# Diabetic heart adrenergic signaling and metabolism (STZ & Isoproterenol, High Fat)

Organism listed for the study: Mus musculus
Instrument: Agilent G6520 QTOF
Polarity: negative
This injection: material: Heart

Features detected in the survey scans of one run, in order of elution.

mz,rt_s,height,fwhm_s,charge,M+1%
350.863,1163,9.8e2,12,-,-
216.911,1163,8.8e2,14,-,-
116.072,1163,6.0e2,64,-,-
195.907,1164,1.2e3,38,-,-
426.885,1164,7.7e2,8,-,-
192.908,1164,5.8e2,10,-,-
343.995,1165,9.1e2,15,-,-
338.896,1165,9.1e2,14,-,-
291.088,1165,6.3e2,17,-,-
235.926,1167,7.8e2,16,-,-
464.274,1167,5.8e2,14,-,-
1010.006,1168,8.2e2,263,-,-
138.939,1168,6.9e2,18,-,-
289.935,1169,1.2e3,5,-,-
318.885,1169,5.8e2,34,-,-
423.279,1170,8.5e2,15,-,-
491.267,1171,9.7e2,8,-,-
959.971,1171,8.9e2,30,-,-
211.081,1171,7.3e2,18,-,-
340.929,1171,6.3e2,7,-,-
365.924,1172,1.3e3,5,-,-
444.901,1172,1.0e3,11,-,-
197.959,1173,1.2e3,12,-,-
462.268,1173,9.7e2,19,-,-
88.989,1173,8.8e2,8,-,-
192.960,1173,7.8e2,13,-,-
269.941,1173,7.6e2,8,-,-
275.105,1173,7.1e2,39,-,-
199.953,1173,6.1e2,6,-,-
211.930,1174,5.6e2,23,-,-
530.321,1175,6.3e2,42,-,-
370.869,1176,1.2e3,24,-,-
501.269,1176,8.5e2,28,-,-
136.891,1177,7.5e2,11,-,-
416.272,1178,9.5e2,27,-,-
365.900,1178,8.6e2,12,-,-
235.922,1178,8.0e2,24,-,-
444.242,1178,7.2e2,22,-,-
517.282,1178,6.9e2,23,-,-
459.310,1179,6.3e2,10,-,-
